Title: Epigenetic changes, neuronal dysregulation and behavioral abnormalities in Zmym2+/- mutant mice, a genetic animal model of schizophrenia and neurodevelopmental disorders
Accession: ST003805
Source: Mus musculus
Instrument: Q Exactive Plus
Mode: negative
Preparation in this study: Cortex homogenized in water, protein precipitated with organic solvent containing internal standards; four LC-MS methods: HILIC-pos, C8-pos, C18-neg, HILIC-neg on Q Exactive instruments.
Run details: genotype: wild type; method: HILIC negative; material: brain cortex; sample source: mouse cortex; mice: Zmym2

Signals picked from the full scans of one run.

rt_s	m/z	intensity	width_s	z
833	172.958	3.3e7	5	1
833	154.947	2.5e7	3	-
833	232.925	1.2e7	249	-
833	173.958	3.2e6	104	-
834	94.981	2.1e6	3	-
834	76.970	2.1e6	1	-
835	155.947	2.5e6	21	1
835	154.948	2.4e7	3	-
835	156.944	1.7e6	331	-
836	76.970	2.5e6	1	-
836	94.981	2.4e6	1	-
838	94.981	2.2e6	2	-
838	76.970	2.1e6	2	-
839	154.948	2.3e7	4	1
839	76.970	2.2e6	1	-
840	76.970	2.3e6	3	-
840	94.981	2.2e6	1	-
841	154.948	2.3e7	1	-
841	94.981	2.4e6	1	-
843	94.981	2.3e6	3	-
844	172.958	2.7e7	5	-
845	154.948	2.1e7	2	-
846	94.981	2.4e6	1	-
846	154.948	2.0e7	2	-
847	94.981	2.4e6	2	-
847	76.970	2.3e6	2	-
848	154.948	2.1e7	2	-
848	76.970	2.6e6	4	-
850	172.958	2.8e7	3	1
850	154.948	2.2e7	5	-
850	173.958	2.7e6	5	-
851	155.947	2.2e6	80	-
853	94.981	2.6e6	1	-
854	172.958	2.6e7	1	-
855	94.981	2.7e6	2	-
856	76.970	3.0e6	2	-
856	94.981	2.8e6	2	-
857	154.948	2.1e7	3	-
857	122.976	1.5e6	2	-
858	172.958	2.7e7	4	1
858	173.958	2.6e6	30	-
858	154.948	2.1e7	2	-
859	172.958	2.6e7	4	1
861	94.981	2.8e6	4	-
861	154.948	2.1e7	3	-
864	122.976	1.5e6	2	-
865	94.981	2.9e6	2	-
866	94.981	2.7e6	1	-
866	255.233	2.1e6	11	1
866	122.976	1.5e6	3	-
867	172.958	2.4e7	5	1
867	76.970	3.3e6	1	-
868	154.948	2.0e7	2	-
868	94.981	3.0e6	2	-
868	76.970	3.8e6	3	-
871	154.948	1.9e7	1	-
871	283.265	1.9e6	9	1
872	76.970	3.9e6	4	-
872	94.981	3.0e6	2	-
873	154.948	1.9e7	3	1
875	172.958	2.3e7	15	-
875	76.970	3.9e6	4	-
875	94.981	3.0e6	2	-
877	154.948	1.9e7	4	-
878	94.981	3.3e6	4	-
880	76.970	4.5e6	4	-
882	154.948	1.9e7	2	-
883	94.981	2.9e6	3	-
886	154.948	1.8e7	3	-
886	76.970	4.6e6	4	-
886	94.981	3.1e6	1	-
887	173.958	2.1e6	28	-
888	94.981	3.2e6	2	-
889	172.958	2.0e7	42	1
889	94.981	3.5e6	2	-
890	154.948	1.7e7	6	-
890	76.970	4.7e6	2	-
892	76.970	4.5e6	2	-
894	76.970	4.6e6	4	-
896	94.981	3.0e6	3	-
897	76.970	4.8e6	3	-
898	154.948	1.6e7	2	-
899	94.981	3.1e6	3	-
899	154.948	1.5e7	1	-
901	94.981	3.1e6	1	-
903	154.948	1.5e7	2	1
903	76.970	5.1e6	3	-
904	154.948	1.5e7	4	-
904	76.970	5.3e6	1	-
905	94.981	3.1e6	5	-
907	76.970	5.6e6	3	-
908	76.970	5.3e6	2	-
910	94.981	2.9e6	2	-
911	154.948	1.4e7	2	-
912	168.963	1.6e6	28	-
912	154.948	1.4e7	4	1
912	76.970	5.6e6	2	-
913	76.970	5.7e6	1	-
913	94.981	3.0e6	3	-
915	154.948	1.3e7	3	-
